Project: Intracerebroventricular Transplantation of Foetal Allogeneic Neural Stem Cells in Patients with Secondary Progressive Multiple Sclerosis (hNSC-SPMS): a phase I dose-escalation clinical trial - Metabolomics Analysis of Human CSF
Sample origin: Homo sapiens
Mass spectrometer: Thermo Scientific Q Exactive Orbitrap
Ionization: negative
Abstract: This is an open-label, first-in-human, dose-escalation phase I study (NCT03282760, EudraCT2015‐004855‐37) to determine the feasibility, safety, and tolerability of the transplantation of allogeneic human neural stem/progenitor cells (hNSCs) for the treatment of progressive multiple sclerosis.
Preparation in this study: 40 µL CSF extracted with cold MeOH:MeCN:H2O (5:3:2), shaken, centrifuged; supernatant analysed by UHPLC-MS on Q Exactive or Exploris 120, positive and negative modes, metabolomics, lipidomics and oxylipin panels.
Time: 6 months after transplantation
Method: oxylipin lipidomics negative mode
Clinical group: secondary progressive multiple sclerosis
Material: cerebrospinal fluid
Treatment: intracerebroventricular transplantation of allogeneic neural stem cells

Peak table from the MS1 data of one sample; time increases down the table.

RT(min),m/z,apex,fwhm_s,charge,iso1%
4.34,301.0231,2.0e5,6,-,-
4.34,317.0714,1.9e5,2,1,11
4.34,627.1644,1.9e5,1,1,44
4.34,313.6570,1.8e5,2,1,29
4.34,387.0971,1.1e5,2,1,30
4.34,312.5063,1.1e5,1,-,-
4.34,269.0339,1.0e5,2,-,-
4.34,312.4968,9.1e4,2,-,-
4.34,211.0458,7.6e4,2,-,-
4.34,381.0536,6.5e4,2,-,-
4.34,519.1029,4.9e4,2,1,45
4.34,403.1104,4.7e4,2,-,-
4.34,558.0173,4.3e4,3,-,-
4.34,363.0768,4.2e4,2,-,-
4.34,353.0486,3.1e4,2,-,-
4.34,222.6837,3.0e4,1,-,-
4.34,413.0027,2.9e4,3,-,-
4.34,415.0037,2.9e4,2,-,-
4.34,313.4945,2.8e4,2,-,-
4.34,215.0923,2.2e4,20,-,-
4.34,239.4456,2.2e4,2,-,-
4.34,417.1253,1.9e4,2,-,-
4.34,463.0592,1.2e5,3,1,34
4.34,517.0461,6.1e4,3,1,40
4.34,459.0069,5.3e4,2,1,34
4.34,437.0246,3.9e4,2,-,-
4.34,318.9802,3.0e4,2,-,-
4.34,127.0388,2.1e4,6,-,-
4.35,291.1606,3.0e4,4,-,-
4.35,527.0750,2.5e4,3,-,-
4.36,409.2726,8.1e4,2,1,21
4.36,521.0826,2.5e5,3,1,41
4.36,585.0987,1.0e5,2,1,55
4.36,575.0701,7.5e4,2,1,41
4.36,567.0881,3.3e4,3,-,-
4.36,367.0140,2.7e4,2,-,-
4.36,629.1257,2.2e4,2,-,-
4.37,448.0645,6.7e4,4,-,-
4.37,449.0612,4.2e4,4,1,28
4.37,407.2568,1.0e5,3,-,-
4.38,436.0822,3.9e4,1,-,-
4.39,478.1294,7.5e4,2,-,-
4.39,633.0369,7.1e4,4,-,-
4.39,136.0503,6.6e4,1,-,-
4.39,213.0425,6.4e4,2,-,-
4.39,213.0248,6.3e4,3,-,-
4.40,133.9847,2.9e5,3,-,-
4.40,153.0092,1.7e5,2,-,-
4.40,212.0451,1.0e5,3,-,-
4.40,151.9872,1.0e5,2,-,-
4.40,477.1286,9.4e4,3,-,-
4.40,195.0144,8.2e4,3,-,-
4.40,165.4930,7.0e4,2,-,-
4.40,136.0466,5.6e4,4,-,-
4.40,165.5555,5.4e4,3,-,-
4.40,148.0004,4.7e4,3,-,-
4.40,153.0019,2.5e5,3,-,-
4.40,169.0156,1.4e5,3,-,-
4.40,152.9670,1.2e5,3,-,-
4.40,164.5865,1.2e5,3,-,-
4.40,455.0716,1.1e5,3,-,-
4.40,132.9764,7.6e4,3,-,-
4.40,128.0340,5.8e4,4,-,-
4.41,166.2625,2.8e5,2,-,-
4.41,377.2729,2.5e5,30,1,21
4.41,431.0324,2.1e5,3,-,-
4.41,357.0138,2.0e5,7,1,29
4.41,179.0189,1.5e5,3,-,-
4.41,168.0186,1.5e5,3,-,-
4.41,632.0358,1.4e5,4,-,-
4.41,193.0350,1.3e5,3,-,-
4.41,136.9719,1.1e5,3,-,-
4.41,132.9753,1.0e5,2,-,-
4.41,233.0279,9.0e4,4,-,-
4.41,166.7747,8.5e4,3,-,-
4.41,409.0216,6.6e4,4,-,-
4.41,358.9933,6.2e4,3,-,-
4.41,506.0517,4.1e4,5,-,-
4.41,137.0263,2.9e5,4,-,-
4.41,165.8154,1.6e5,2,-,-
4.41,427.0672,1.6e5,4,-,-
4.41,372.0660,1.1e5,4,-,-
4.41,166.8103,1.1e5,3,-,-
4.41,487.0216,9.2e4,4,-,-
4.41,447.0806,6.8e4,2,-,-
4.42,309.1741,3.2e5,3,-,-
4.42,511.2336,1.0e5,3,-,-
4.42,127.0500,8.4e4,4,-,-
4.42,451.0222,5.0e4,2,-,-
4.42,159.8927,4.9e4,2,-,-
4.43,250.1446,1.3e5,2,-,-
4.43,349.2359,6.4e4,2,-,-
4.43,101.9323,6.3e4,10,-,-
4.43,241.1805,6.2e4,5,-,-
4.43,449.2545,4.1e4,2,-,-
4.43,499.0719,3.8e4,2,-,-
4.43,167.0815,3.0e4,2,-,-
4.43,146.9224,3.0e4,2,-,-
4.43,127.0863,3.0e4,2,-,-
4.43,583.1382,6.4e4,3,-,-
4.43,532.0197,4.2e4,3,-,-
4.43,159.0653,4.0e4,1,-,-
4.44,224.0313,1.8e5,9,-,-
4.44,635.0371,1.5e5,2,-,-
4.44,637.0342,1.1e5,2,1,47
4.44,729.1784,9.3e4,24,-,-
4.44,213.1490,6.4e4,24,-,-
4.44,499.0898,5.6e4,3,-,-
4.44,411.1579,4.7e4,2,-,-
4.44,731.1776,4.2e4,2,-,-
4.44,303.9888,2.6e4,1,-,-
4.44,501.0689,2.6e4,1,-,-
4.44,645.0657,2.9e5,3,1,42
4.44,216.1236,3.3e4,1,-,-
4.44,138.0549,2.5e4,1,-,-
4.45,283.2642,5.1e4,3,-,-
4.46,507.1392,1.7e5,3,-,-
4.46,525.0546,9.3e4,4,-,-
4.46,227.1648,6.5e4,3,-,-
4.46,104.9525,3.6e4,5,-,-
4.47,453.0365,3.2e5,2,1,31
4.47,452.0721,2.7e5,3,1,31
4.47,208.9750,2.3e5,3,-,-
4.47,701.2524,2.3e5,3,-,-
4.47,539.0939,2.2e5,2,-,-
4.47,503.0690,2.1e5,3,1,39
4.47,761.1504,1.9e5,2,-,-
4.47,103.0385,1.5e5,3,-,-
4.47,440.0755,1.4e5,3,-,-
4.47,180.9722,1.3e5,5,-,-
4.47,466.0928,1.1e5,3,-,-
4.47,491.0897,1.1e5,2,-,-
4.47,718.1056,8.4e4,2,1,72
4.47,302.0230,8.3e4,3,-,-
4.47,469.0433,8.0e4,3,-,-
4.47,244.9971,6.4e4,3,-,-
4.47,653.0877,5.4e4,2,-,-
4.47,535.1343,4.7e4,3,-,-
4.47,162.0187,4.2e4,6,-,-
4.47,173.1173,3.4e4,22,-,-
4.47,305.9636,2.3e5,2,-,-
4.47,689.1108,2.0e5,2,1,57
4.47,274.9716,1.8e5,2,-,-
4.47,762.1510,1.6e5,2,1,76
4.47,527.0199,1.3e5,2,-,-
4.47,306.9611,1.1e5,3,-,-
4.47,634.0150,1.1e5,3,-,-
4.47,487.0536,1.1e5,2,-,-
4.47,287.0443,1.0e5,3,-,-
4.47,233.9238,8.8e4,2,-,-
4.47,478.0908,7.8e4,3,-,-
4.47,491.1072,6.7e4,3,-,-
4.47,128.9583,6.4e4,4,-,-
4.47,474.0939,5.5e4,4,-,-
4.47,102.7794,5.1e4,2,-,-
4.47,503.0489,4.8e4,4,-,-
4.47,159.9778,4.8e4,4,-,-
4.47,558.9899,4.5e4,4,-,-
4.47,117.0180,3.2e4,4,-,-
4.47,183.0109,2.9e4,4,-,-
4.47,154.9952,2.6e4,3,-,-
4.48,350.9703,2.5e5,2,-,-
4.48,226.9863,2.2e5,3,-,-
4.48,465.0922,1.9e5,3,-,-
4.48,465.0552,1.9e5,2,1,45
4.48,301.0055,1.8e5,3,-,-
4.48,434.1303,1.7e5,3,-,-
4.48,376.0418,1.7e5,7,-,-
4.48,540.0943,1.6e5,2,1,31
4.48,433.0122,1.3e5,3,-,-
4.48,417.0709,1.1e5,3,-,-
4.48,667.0473,1.1e5,3,1,56
4.48,488.1077,1.1e5,3,-,-
4.48,483.0589,1.1e5,3,-,-
4.48,102.9554,1.1e5,4,-,-
4.48,525.0387,1.1e5,3,-,-
4.48,363.0423,1.0e5,3,-,-
4.48,389.2899,1.0e5,2,-,-
4.48,583.4327,8.7e4,5,-,-
4.48,505.0515,7.6e4,7,-,-
4.48,641.1072,6.9e4,3,-,-
4.48,473.0294,6.8e4,3,-,-
4.48,388.8664,6.6e4,2,-,-
4.48,302.9853,6.3e4,3,-,-
4.48,266.9627,6.2e4,3,-,-
4.48,507.1039,5.8e4,3,-,-
4.48,505.1250,5.4e4,3,-,-
4.48,530.0038,4.9e4,3,-,-
4.48,154.9463,3.8e4,4,-,-
4.48,389.8824,3.0e5,3,-,-
4.48,388.2796,2.6e5,3,1,38
4.48,379.1557,2.2e5,7,-,-
4.48,477.0932,2.0e5,3,-,-
4.48,279.1636,1.6e5,3,-,-
4.48,434.1396,1.3e5,3,-,-
4.48,702.2542,1.0e5,3,1,60
4.48,565.0181,5.8e4,3,-,-
4.48,149.0709,4.6e4,22,-,-
4.48,485.0543,4.2e4,3,-,-
4.49,501.0512,8.4e4,4,-,-
4.49,523.0616,2.0e5,3,-,-
4.49,353.2009,1.9e5,2,-,-
4.49,569.0667,8.8e4,3,-,-
4.49,431.1236,8.1e4,4,-,-
4.49,657.1580,7.6e4,20,1,40
4.49,145.0494,7.5e4,6,-,-
4.49,218.9819,5.8e4,8,-,-
4.49,443.0123,4.8e4,5,-,-
4.49,729.4796,3.4e4,3,-,-
4.50,524.0616,1.1e5,2,-,-
4.50,372.0656,4.4e4,13,-,-
4.50,434.0111,4.1e4,1,-,-
4.50,169.0336,2.9e4,3,-,-
4.50,313.2384,5.4e4,2,-,-
4.50,409.2725,5.3e4,2,-,-
4.50,493.0703,5.1e4,7,-,-
4.51,447.0641,3.1e5,4,1,34
4.51,169.0972,2.6e4,18,-,-
4.51,127.0864,2.6e4,19,-,-
4.51,397.2260,9.6e4,3,1,19
4.51,409.0216,9.6e4,4,1,38
4.51,423.0444,5.0e4,2,-,-
4.51,463.0771,4.7e4,3,-,-
4.51,489.2135,4.4e4,3,-,-
4.51,730.1792,4.4e4,19,-,-
4.51,226.0064,4.1e4,3,-,-
4.51,257.1757,3.9e4,19,-,-
4.51,479.0184,3.5e4,2,-,-
4.51,538.3149,3.3e4,4,-,-
4.51,182.0814,3.1e4,18,-,-
4.51,216.1237,2.9e4,18,-,-
4.51,452.0228,2.7e4,2,-,-
4.51,187.1332,2.3e4,19,-,-
4.51,161.8931,2.3e4,19,-,-
4.51,333.1374,2.1e4,2,-,-
4.51,169.0861,2.0e4,18,-,-
4.51,148.9792,1.9e4,17,-,-
4.52,485.2782,2.5e4,2,-,-
4.52,249.9780,2.4e4,18,-,-
4.53,441.2523,4.5e4,2,-,-
4.53,313.0431,3.7e4,4,-,-
4.53,173.0297,2.0e4,15,-,-
4.53,128.0341,4.0e4,9,-,-
4.53,588.3309,3.3e4,2,-,-
4.53,141.0658,3.1e4,20,-,-
4.54,345.1321,5.3e4,3,-,-
4.54,157.0973,2.7e4,19,-,-
4.54,327.0941,3.1e4,3,-,-
4.54,789.4224,2.5e4,2,1,68
4.54,512.2369,2.3e4,18,-,-
4.55,341.2697,6.0e4,2,-,-
4.56,612.3306,3.3e4,2,-,-
4.56,619.2889,2.5e4,2,1,51
4.56,385.2598,2.0e4,2,-,-
4.56,358.9933,5.9e4,3,-,-
4.56,564.3308,4.3e4,2,-,-
4.56,291.2002,3.9e4,6,-,-
4.56,485.0200,3.5e4,2,-,-
4.56,487.0169,2.6e4,2,-,-
4.57,179.0556,2.7e4,3,-,-
4.58,407.2569,1.2e5,2,1,22
4.58,405.0350,2.1e4,4,-,-
4.58,409.2727,7.8e4,2,1,26
4.58,523.0620,6.1e4,4,1,47
4.59,583.4331,2.9e4,3,-,-
4.59,148.0506,2.2e4,19,-,-
4.59,107.0237,2.1e4,19,-,-
4.59,171.0656,2.0e4,19,-,-
4.60,305.1759,2.0e5,7,1,18
4.60,503.2862,3.1e4,3,-,-
4.60,373.1630,2.2e4,7,-,-
4.60,307.0472,4.4e4,4,-,-
4.60,289.9369,3.4e4,18,-,-
4.60,222.6797,3.3e4,5,-,-
4.60,291.0161,2.4e4,5,-,-
4.61,156.8939,3.5e4,19,-,-
4.61,233.0280,2.8e4,4,-,-
4.61,242.9432,2.2e4,17,-,-
4.62,588.3309,1.6e5,2,1,32
4.62,300.0433,1.0e5,3,-,-
4.62,243.1964,8.5e4,3,-,-
4.62,316.0569,6.5e4,3,-,-
4.62,524.2782,6.4e4,2,-,-
4.62,425.0711,5.8e4,4,1,31
4.62,301.0408,3.7e4,3,-,-
4.62,165.2630,3.2e4,5,-,-
4.62,656.3185,2.4e4,2,-,-
4.62,317.0542,3.7e4,3,-,-
4.62,199.1697,2.4e4,4,-,-
4.62,365.0347,2.0e4,3,-,-
4.63,479.0176,5.4e4,2,-,-
4.64,645.0660,2.6e5,2,1,50
4.64,759.0435,7.0e4,2,1,55
4.64,576.9975,5.4e4,2,1,44
4.64,463.2339,5.4e4,19,-,-
4.64,581.0496,3.6e4,3,-,-
4.64,713.0528,3.2e4,2,1,69
4.64,683.0927,3.1e4,2,-,-
4.64,490.9981,2.4e4,3,1,44
4.64,667.0484,1.3e5,2,1,54
4.64,418.9583,1.3e5,2,1,31
4.64,205.1592,7.2e4,2,-,-
4.64,689.0927,6.5e4,2,1,60
4.64,662.0560,3.3e4,2,-,-
4.64,569.0677,2.3e4,4,-,-
4.64,582.0492,2.2e4,3,1,50
4.64,535.3122,2.0e4,3,-,-
4.65,204.9399,2.3e4,18,-,-
4.65,337.1846,2.1e4,14,-,-
4.66,564.3309,1.9e5,3,1,29
4.66,632.3183,2.2e4,2,-,-
4.67,241.0388,2.2e5,3,-,-
4.67,282.9951,1.2e5,6,-,-
4.67,537.1143,5.6e4,3,1,53
4.67,403.0922,5.0e4,2,1,32
4.67,379.1890,4.2e4,2,-,-
4.67,323.1902,3.5e4,4,-,-
4.67,242.0377,3.4e4,2,-,-
4.67,449.0976,3.0e4,2,-,-
4.67,600.1097,2.0e4,6,-,-
4.67,573.0907,1.8e5,2,1,43
4.67,317.0369,6.0e4,3,-,-
4.67,523.0622,5.7e4,3,-,-
4.67,335.1900,4.8e4,3,-,-
4.67,627.1463,4.7e4,2,1,48
4.67,399.2751,3.5e4,2,-,-
4.67,243.0356,2.5e4,4,-,-
4.68,500.2785,3.7e4,3,-,-
4.68,506.0517,3.3e4,12,-,-
4.69,527.0206,5.4e4,2,1,49
4.69,571.1115,2.4e4,17,-,-
4.69,168.1021,2.1e4,19,-,-
4.69,507.0496,2.1e4,6,-,-
4.70,495.0490,2.7e5,2,1,36
4.70,299.2592,1.6e5,3,1,20
4.70,485.0202,5.3e4,2,1,35
4.70,449.0434,9.1e4,3,1,32
4.70,283.2643,4.3e4,19,-,-
4.70,259.1189,4.3e4,2,-,-
4.70,116.9196,3.1e4,19,-,-
4.70,367.2453,2.8e4,7,-,-
4.70,164.9264,2.6e4,19,-,-
4.70,560.3806,2.2e4,2,-,-
4.71,393.1719,1.7e5,8,1,25
4.71,389.0414,4.2e4,3,1,24
4.71,383.1429,3.8e4,7,-,-
4.71,159.8929,3.6e4,18,-,-
4.71,303.9888,3.2e4,19,-,-
4.71,461.1585,2.8e4,4,-,-
4.72,493.0696,1.5e5,3,1,37
4.72,483.0407,3.8e4,2,-,-
4.74,509.1003,2.9e4,3,-,-
4.74,367.2162,2.2e4,3,-,-
4.74,476.2786,2.1e4,2,-,-
4.74,499.0720,4.1e4,3,1,42
4.74,653.3017,3.6e4,3,1,35
4.74,361.1667,3.5e4,3,-,-
4.75,333.1379,4.2e4,4,-,-
4.75,291.2002,3.8e4,3,-,-
4.75,158.8921,2.6e4,18,-,-
4.75,316.9479,2.5e4,18,-,-
4.75,379.1434,2.4e4,3,-,-
4.76,523.0621,3.0e5,2,1,46
4.76,451.0227,2.4e4,2,-,-
4.76,559.0387,2.2e4,4,-,-
4.77,567.4379,3.0e5,4,1,35
4.77,525.0410,1.1e5,3,1,44
4.77,271.2280,1.0e5,4,1,18
4.77,635.4255,4.5e4,4,1,41
4.77,595.1007,3.4e4,3,1,54
4.77,434.9908,3.2e4,3,-,-
4.77,571.0468,2.6e4,2,-,-
4.78,659.1180,1.8e5,2,1,51
4.78,649.0890,7.2e4,2,1,44
4.78,613.1130,2.2e4,2,-,-
4.78,585.4487,2.2e4,4,-,-
4.78,583.0288,2.6e4,2,1,51
4.79,443.0624,7.4e4,2,-,-
4.79,471.0801,6.2e4,1,-,-
4.79,453.0918,5.1e4,1,-,-
4.79,143.0451,4.0e4,19,-,-
4.79,417.0710,3.8e4,2,-,-
4.79,164.0820,3.1e4,18,-,-
4.79,627.4956,2.9e4,3,-,-
4.79,479.1089,2.8e4,2,-,-
4.79,241.0023,2.7e4,1,-,-
4.79,583.4326,2.5e4,2,-,-
4.79,124.0391,2.1e4,19,-,-
4.80,407.0858,2.4e5,2,1,16
4.80,493.1240,2.1e5,2,1,36
4.80,685.1158,1.7e5,2,-,-
4.80,686.1162,1.2e5,1,1,48
4.80,477.0750,1.1e5,1,-,-
4.80,339.2905,8.7e4,2,-,-
4.80,757.1542,3.8e4,1,-,-
4.80,671.4165,3.6e4,1,-,-
4.80,505.0177,3.2e4,1,-,-
4.80,521.1552,2.7e4,1,-,-
4.80,535.0983,2.7e4,1,-,-
4.80,163.0867,2.3e4,8,-,-
